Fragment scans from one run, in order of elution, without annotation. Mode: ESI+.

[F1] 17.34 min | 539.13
mass, Abund
228.84, 3
325.99, 100
326.99, 15
328.05, 13
338.85, 3
404.07, 3
502.62, 2
506.84, 3
528.04, 7
530.83, 2

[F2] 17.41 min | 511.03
mass, Abund
227.17, 2
228.84, 10
253.84, 4
254.86, 9
282.70, 66
326.00, 7
379.10, 8
379.84, 100
394.76, 3
449.04, 3
465.01, 29
466.10, 8
466.88, 7
482.08, 6
482.89, 4
492.16, 5
492.92, 53
502.45, 7

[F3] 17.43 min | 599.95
mass, Abund
260.04, 24
385.71, 19
414.16, 34
419.81, 10
465.33, 100
484.96, 20
514.98, 12
519.43, 85
551.67, 5
582.16, 53

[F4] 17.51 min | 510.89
mass, Abund
254.96, 26
282.83, 100
348.05, 7
379.77, 96
394.55, 10
395.60, 9
404.61, 11
430.65, 6
448.91, 14
456.43, 9
462.80, 6
463.87, 6
464.97, 32
469.86, 6
474.06, 14
475.54, 8
492.92, 80
501.47, 7

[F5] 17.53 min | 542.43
mass, Abund
189.79, 25
239.79, 25
301.76, 48
410.94, 31
418.18, 57
420.22, 28
425.95, 31
478.88, 68
482.36, 79
498.19, 75
498.98, 31
513.14, 62
514.22, 62
518.83, 84
524.69, 100
531.69, 48
533.69, 38
542.44, 39

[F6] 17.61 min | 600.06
mass, Abund
341.54, 32
360.11, 13
369.03, 50
372.13, 7
404.89, 19
435.70, 31
446.17, 37
483.84, 100
545.97, 95

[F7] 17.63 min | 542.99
mass, Abund
255.56, 13
286.79, 18
310.69, 10
313.74, 17
336.82, 21
427.96, 20
437.64, 19
446.17, 21
465.22, 12
488.32, 14
492.77, 11
496.86, 18
511.04, 40
515.34, 17
519.07, 12
520.88, 100
524.59, 14
543.28, 9

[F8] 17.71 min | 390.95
mass, Abund
112.65, 10
148.95, 100
166.69, 44
188.18, 5
244.83, 5
259.41, 14
260.46, 15
272.89, 52
273.93, 10
277.01, 22
278.09, 6
278.80, 52
313.11, 7
343.82, 13
357.07, 8
368.59, 6
372.01, 6
386.03, 5

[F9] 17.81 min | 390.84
mass, Abund
148.20, 6
149.00, 100
166.78, 38
258.88, 8
260.20, 11
268.55, 5
272.95, 23
274.07, 3
275.23, 3
276.81, 12
277.94, 6
278.73, 71
324.16, 2
346.00, 3
367.15, 5
371.89, 3
390.62, 13

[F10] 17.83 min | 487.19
mass, Abund
187.75, 19
214.87, 45
244.97, 22
271.59, 6
272.92, 100
285.16, 10
341.92, 8
355.90, 7
369.48, 8
374.04, 43
388.07, 21
413.15, 7
436.91, 8
441.07, 74
468.39, 13
469.07, 43
476.62, 31
487.27, 7

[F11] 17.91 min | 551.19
mass, Abund
281.18, 15
326.07, 28
381.15, 14
393.01, 12
396.31, 12
419.08, 12
419.83, 12
437.94, 30
452.65, 28
457.66, 26
471.20, 21
480.14, 30
501.07, 83
506.75, 11
528.06, 30
533.15, 100
534.03, 15
550.83, 25

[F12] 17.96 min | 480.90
mass, Abund
207.29, 46
266.15, 9
324.93, 28
325.95, 100
351.84, 21
379.96, 12
408.62, 37
426.87, 11
436.25, 4
442.11, 28
463.16, 56
463.94, 14

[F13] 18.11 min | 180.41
mass, Abund
117.47, 5
122.71, 33
125.35, 3
133.45, 7
147.55, 3
148.52, 9
150.97, 5
152.50, 6
156.85, 9
162.92, 100
165.38, 6

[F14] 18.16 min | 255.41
mass, Abund
95.68, 23
140.49, 6
143.66, 18
148.55, 10
156.85, 6
166.94, 15
176.84, 13
179.02, 19
201.07, 18
219.08, 37
220.88, 8
222.75, 7
237.05, 100
237.76, 48
240.66, 5
248.06, 13
255.07, 9

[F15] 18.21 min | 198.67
mass, Abund
59.72, 9
112.93, 4
134.79, 7
148.59, 6
153.07, 7
156.09, 4
165.60, 10
166.62, 100
179.48, 12
180.82, 77
182.36, 10
183.52, 11
184.26, 4

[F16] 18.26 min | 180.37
mass, Abund
122.60, 13
135.55, 6
137.66, 10
138.77, 9
148.54, 13
152.85, 2
161.79, 13
162.78, 100
163.63, 7
166.60, 10
180.17, 12

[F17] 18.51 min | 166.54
mass, Abund
98.70, 7
104.92, 8
119.96, 46
120.73, 6
124.68, 3
131.73, 6
133.56, 21
134.63, 100
139.06, 11
148.44, 10
149.11, 17
151.51, 6
152.64, 89
166.57, 27

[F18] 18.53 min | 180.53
mass, Abund
105.05, 11
120.46, 8
122.68, 19
124.01, 6
133.70, 3
134.77, 16
138.51, 6
148.50, 9
152.69, 3
162.11, 7
162.77, 100
165.93, 4

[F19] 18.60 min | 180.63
mass, Abund
70.85, 6
92.98, 4
94.77, 8
105.58, 7
123.02, 5
134.56, 23
148.39, 56
151.85, 6
162.90, 100
163.69, 9
165.27, 5
166.49, 21

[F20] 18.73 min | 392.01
mass, Abund
112.77, 7
148.97, 100
162.91, 2
164.75, 2
166.68, 36
251.20, 4
260.37, 16
262.87, 5
278.09, 6
278.75, 61
279.79, 6
282.81, 2
317.51, 3
329.00, 4
361.97, 5
364.57, 4
377.56, 3
382.81, 3

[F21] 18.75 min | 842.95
mass, Abund
453.72, 9
517.18, 10
599.29, 40
615.35, 10
654.98, 13
726.14, 7
742.26, 19
746.01, 77
755.43, 33
771.35, 100
774.42, 16
782.09, 15
795.78, 12
799.79, 40
815.23, 65
815.87, 9
816.52, 28
825.50, 17

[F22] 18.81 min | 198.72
mass, Abund
74.73, 11
80.92, 14
83.72, 15
122.91, 16
135.05, 6
136.77, 31
151.13, 13
157.07, 3
162.76, 27
165.92, 5
166.59, 100
169.90, 3
179.71, 8
180.73, 59

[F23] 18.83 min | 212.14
mass, Abund
68.47, 16
94.65, 14
104.90, 17
126.85, 35
146.60, 40
149.21, 84
150.05, 63
154.71, 43
159.09, 30
175.09, 51
176.16, 30
182.92, 91
184.31, 20
193.85, 66
194.90, 100
196.72, 57
212.21, 24

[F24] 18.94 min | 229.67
mass, Abund
85.69, 4
116.56, 7
123.00, 13
131.80, 59
140.94, 27
154.84, 25
172.49, 7
175.49, 17
176.46, 17
183.74, 4
196.76, 13
210.96, 11
211.90, 100
212.63, 59

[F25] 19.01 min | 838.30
mass, Abund
405.10, 13
432.15, 6
483.61, 13
576.31, 17
647.96, 17
670.13, 5
702.60, 22
704.17, 36
722.69, 4
805.74, 19
820.52, 4
821.27, 100
838.42, 8

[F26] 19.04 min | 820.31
mass, Abund
315.03, 64
327.81, 21
440.90, 100
451.00, 30
458.02, 48
553.29, 16
590.79, 31
602.08, 4
751.88, 9
753.28, 72
772.32, 27
793.12, 11

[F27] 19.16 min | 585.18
mass, Abund
211.75, 17
245.16, 42
258.99, 54
274.73, 16
325.97, 94
359.93, 72
370.87, 32
385.04, 70
430.72, 55
466.69, 23
468.99, 100
520.99, 25
525.42, 62
536.44, 26
538.56, 32
548.84, 28
575.93, 25
581.44, 49

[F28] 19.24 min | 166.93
mass, Abund
74.92, 6
104.94, 3
107.14, 4
110.67, 6
119.94, 30
120.96, 14
124.22, 3
133.92, 15
134.67, 89
148.84, 11
151.65, 12
152.62, 100

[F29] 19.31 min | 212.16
mass, Abund
90.91, 10
108.66, 11
109.88, 14
136.12, 37
140.55, 20
150.06, 23
176.38, 34
182.98, 12
194.77, 100

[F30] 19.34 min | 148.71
mass, Abund
72.73, 4
102.10, 21
104.69, 4
106.44, 3
116.55, 100
130.88, 2
134.42, 33
148.65, 15

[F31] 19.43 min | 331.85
mass, Abund
101.71, 4
197.79, 5
249.89, 9
270.95, 7
277.63, 5
290.69, 10
302.62, 13
313.83, 100
314.58, 4
317.34, 4
332.13, 8

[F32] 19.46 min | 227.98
mass, Abund
79.01, 9
81.22, 3
82.84, 2
93.34, 3
95.00, 5
110.42, 5
118.99, 7
146.48, 12
147.42, 4
174.95, 34
177.84, 3
192.96, 66
203.67, 2
208.35, 15
209.12, 4
210.80, 100
213.29, 5
228.34, 3

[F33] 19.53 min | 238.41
mass, Abund
84.69, 17
92.47, 22
115.76, 21
120.75, 29
133.07, 23
162.88, 21
191.81, 39
200.94, 11
209.87, 29
213.10, 5
220.88, 86
238.08, 100

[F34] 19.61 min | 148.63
mass, Abund
84.83, 9
100.85, 7
101.80, 4
104.83, 5
116.58, 100
121.04, 9
129.82, 7
130.78, 3
134.55, 59
148.76, 2

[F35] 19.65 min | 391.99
mass, Abund
112.61, 3
148.39, 2
149.02, 100
150.04, 8
166.05, 3
166.71, 57
167.56, 7
189.19, 3
192.87, 2
197.90, 2
259.54, 5
260.59, 14
261.49, 2
278.72, 74
279.84, 6
364.05, 4

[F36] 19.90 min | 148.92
mass, Abund
101.78, 7
102.66, 3
104.78, 14
115.97, 2
116.62, 100
129.79, 28
131.00, 3
132.78, 5
134.47, 52

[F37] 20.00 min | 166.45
mass, Abund
119.97, 35
120.74, 18
133.63, 11
134.72, 86
135.75, 4
139.19, 5
148.04, 18
149.09, 17
152.61, 100
154.77, 12
166.64, 28

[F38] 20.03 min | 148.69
mass, Abund
111.53, 3
115.78, 16
116.64, 100
120.77, 3
130.16, 15
130.81, 9
134.59, 22
148.43, 8

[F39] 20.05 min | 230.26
mass, Abund
170.90, 12
195.00, 4
211.93, 43
212.86, 100
215.90, 3
230.58, 29

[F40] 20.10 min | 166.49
mass, Abund
104.86, 31
106.93, 4
108.93, 3
119.94, 35
120.88, 7
122.98, 12
133.74, 8
134.62, 82
138.93, 14
147.40, 5
148.54, 42
149.17, 5
152.54, 100
166.37, 38

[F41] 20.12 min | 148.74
mass, Abund
83.70, 4
87.84, 6
89.24, 8
101.62, 3
106.53, 11
108.35, 4
116.54, 100
129.98, 12
130.76, 16
134.40, 43
148.36, 15

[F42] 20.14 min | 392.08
mass, Abund
112.52, 4
149.01, 100
150.01, 5
162.99, 3
166.67, 34
167.92, 4
251.09, 4
260.60, 7
277.97, 7
278.78, 49
279.66, 8
318.42, 3
344.65, 2

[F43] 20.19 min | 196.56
mass, Abund
70.42, 20
160.77, 24
163.67, 100
167.89, 5
169.11, 5
174.54, 6
178.78, 31
181.62, 18
186.56, 10

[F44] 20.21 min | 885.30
mass, Abund
482.64, 33
524.58, 24
615.16, 100
623.08, 39
656.08, 46
667.01, 30
687.29, 23
698.26, 100
707.52, 24
737.04, 43
768.80, 15
773.31, 83
838.13, 26
878.80, 9

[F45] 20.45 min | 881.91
mass, Abund
550.46, 74
621.72, 46
632.10, 71
667.84, 16
704.98, 10
761.81, 47
766.38, 68
767.54, 55
775.38, 100
784.30, 20
793.01, 63
837.26, 72
861.01, 77
862.91, 22

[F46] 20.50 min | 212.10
mass, Abund
72.84, 5
105.95, 19
108.62, 12
120.90, 4
126.47, 14
140.68, 22
148.95, 35
149.75, 21
151.57, 7
152.80, 3
166.93, 7
176.76, 71
183.63, 6
194.14, 21
194.88, 100
197.89, 4
211.70, 7

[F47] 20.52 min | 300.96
mass, Abund
112.27, 4
152.57, 8
159.24, 4
228.27, 29
240.21, 100
246.92, 8
254.22, 27
265.03, 8
270.79, 6
281.88, 13
282.94, 24
283.75, 3
286.80, 5
290.39, 7
300.96, 2

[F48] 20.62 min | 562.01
mass, Abund
181.00, 9
264.27, 8
308.70, 7
347.98, 17
383.60, 44
448.19, 42
457.04, 30
466.56, 15
469.20, 18
472.98, 12
493.02, 11
501.64, 21
507.86, 100
514.98, 13
530.39, 10
539.82, 35
545.00, 34
546.56, 24

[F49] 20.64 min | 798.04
mass, Abund
391.87, 54
410.28, 42
423.46, 66
443.96, 70
486.25, 89
541.16, 100
549.17, 11
552.38, 33
656.30, 20
666.31, 99
667.71, 27
727.86, 98
731.82, 44
739.52, 18
760.75, 66

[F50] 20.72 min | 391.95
mass, Abund
112.69, 2
148.99, 100
163.16, 3
166.16, 7
166.78, 50
180.90, 3
259.26, 3
260.27, 16
278.72, 60
279.81, 4
340.09, 3

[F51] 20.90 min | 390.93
mass, Abund
112.62, 6
148.99, 100
149.70, 2
162.83, 4
166.70, 62
180.33, 6
185.65, 2
259.85, 4
260.53, 12
275.34, 3
278.10, 4
278.76, 80
303.96, 3
333.44, 3
365.08, 3
368.68, 3

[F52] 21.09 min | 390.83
mass, Abund
112.73, 6
149.02, 100
163.08, 2
166.10, 6
166.80, 56
180.66, 2
259.66, 7
260.53, 16
278.74, 78
354.34, 4
374.07, 4

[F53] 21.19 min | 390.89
mass, Abund
149.00, 100
162.95, 3
166.77, 46
180.64, 4
260.61, 16
278.74, 53
370.38, 2

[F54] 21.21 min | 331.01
mass, Abund
98.90, 4
156.69, 3
174.80, 3
176.15, 12
185.02, 5
202.89, 10
218.58, 3
241.22, 6
252.75, 12
266.86, 7
271.14, 2
294.17, 13
295.01, 100
303.95, 8
311.73, 4
312.96, 25
313.62, 6

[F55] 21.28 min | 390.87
mass, Abund
112.66, 3
148.96, 100
163.07, 4
165.17, 2
166.73, 63
259.67, 2
260.44, 15
272.83, 2
278.74, 65

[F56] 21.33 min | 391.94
mass, Abund
112.86, 3
148.98, 100
150.02, 8
162.92, 5
164.19, 2
166.78, 63
167.62, 8
180.74, 5
258.22, 2
259.82, 8
260.60, 19
278.76, 73
279.87, 5
365.43, 3

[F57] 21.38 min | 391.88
mass, Abund
148.99, 100
150.03, 11
162.95, 3
166.75, 68
167.80, 6
180.65, 5
260.41, 21
278.69, 71
279.61, 6
352.59, 4

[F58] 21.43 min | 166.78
mass, Abund
92.89, 5
97.05, 7
120.05, 23
120.93, 9
134.72, 98
138.51, 6
148.54, 28
150.58, 8
152.49, 100
161.42, 3
166.62, 42

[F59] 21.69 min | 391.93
mass, Abund
112.55, 3
148.99, 100
149.79, 5
162.95, 4
166.70, 49
180.61, 3
259.68, 3
260.48, 15
278.73, 69
279.75, 5

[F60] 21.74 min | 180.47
mass, Abund
120.77, 10
132.76, 16
139.01, 6
147.32, 7
148.16, 10
150.97, 3
162.75, 100
166.23, 9

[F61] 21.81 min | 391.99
mass, Abund
112.67, 2
121.20, 3
148.36, 2
149.00, 100
149.99, 6
162.97, 4
165.92, 4
166.76, 53
167.71, 2
180.90, 2
259.68, 4
260.48, 13
278.14, 7
278.76, 61
279.76, 8

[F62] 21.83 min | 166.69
mass, Abund
70.70, 4
74.95, 3
83.65, 4
104.83, 2
106.81, 5
109.78, 5
119.86, 26
121.09, 18
130.56, 7
133.66, 9
134.68, 100
148.76, 43
149.54, 3
151.76, 25
152.64, 100
166.62, 75

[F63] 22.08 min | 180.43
mass, Abund
94.75, 12
105.65, 5
147.25, 6
149.01, 4
162.71, 100
163.38, 21
164.07, 31

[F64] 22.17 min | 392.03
mass, Abund
112.60, 5
148.99, 100
150.00, 3
163.00, 4
166.70, 53
167.74, 3
180.73, 3
260.45, 24
278.01, 6
278.78, 83
279.65, 6
382.35, 2

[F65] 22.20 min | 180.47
mass, Abund
105.82, 6
106.83, 6
109.61, 6
120.30, 5
122.69, 13
123.84, 15
135.04, 3
137.45, 6
138.79, 5
148.68, 15
152.98, 6
162.76, 100
165.75, 9

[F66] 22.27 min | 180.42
mass, Abund
105.77, 16
106.88, 3
122.75, 16
138.60, 9
148.48, 11
162.86, 100
165.39, 10
166.75, 31

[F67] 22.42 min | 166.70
mass, Abund
87.71, 5
120.00, 35
124.68, 4
130.94, 18
131.86, 12
134.12, 25
134.73, 86
148.17, 10
148.85, 31
151.44, 7
152.59, 100
166.47, 74

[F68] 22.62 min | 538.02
mass, Abund
305.74, 33
342.58, 14
392.74, 13
415.08, 13
428.85, 21
430.73, 14
440.20, 12
448.17, 20
453.86, 20
468.52, 13
493.53, 10
508.85, 31
514.04, 19
519.16, 53
519.83, 100
520.70, 12
533.80, 48
535.14, 12

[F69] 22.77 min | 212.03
mass, Abund
95.85, 13
111.08, 17
136.67, 31
140.51, 40
148.86, 100
152.97, 21
155.06, 24
169.85, 41
176.79, 81
182.89, 32
193.12, 37
210.19, 29
211.97, 42

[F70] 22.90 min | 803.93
mass, Abund
244.98, 3
362.89, 6
388.94, 3
413.09, 100
553.58, 7
583.36, 7
664.18, 3
731.80, 15
734.74, 7
741.95, 3
765.63, 20
785.06, 4

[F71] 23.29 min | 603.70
mass, Abund
397.32, 12
430.92, 13
439.99, 7
536.76, 5
542.97, 3
553.74, 20
571.57, 5
573.93, 11
575.70, 100
590.84, 7

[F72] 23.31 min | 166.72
mass, Abund
73.68, 6
87.57, 3
119.98, 21
124.82, 4
133.61, 12
134.73, 100
136.95, 5
138.49, 4
147.92, 7
148.95, 38
152.63, 53
166.52, 60

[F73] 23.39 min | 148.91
mass, Abund
101.90, 2
116.61, 100
117.70, 3
129.80, 11
133.36, 9
134.43, 19
148.60, 13

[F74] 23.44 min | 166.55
mass, Abund
105.03, 8
116.72, 9
119.91, 44
124.84, 5
131.82, 12
133.64, 12
134.72, 100
148.97, 74
151.55, 9
152.56, 87
166.55, 26

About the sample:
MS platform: LCQ Advantage
Preparation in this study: Culture extracts fractionated into seven fractions (A-G), each run in triplicate; LC-MS/MS on an LCQ Advantage ion trap.
Run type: medium control
Treatment: taurolithocholic acid (TLCA)
Dataset: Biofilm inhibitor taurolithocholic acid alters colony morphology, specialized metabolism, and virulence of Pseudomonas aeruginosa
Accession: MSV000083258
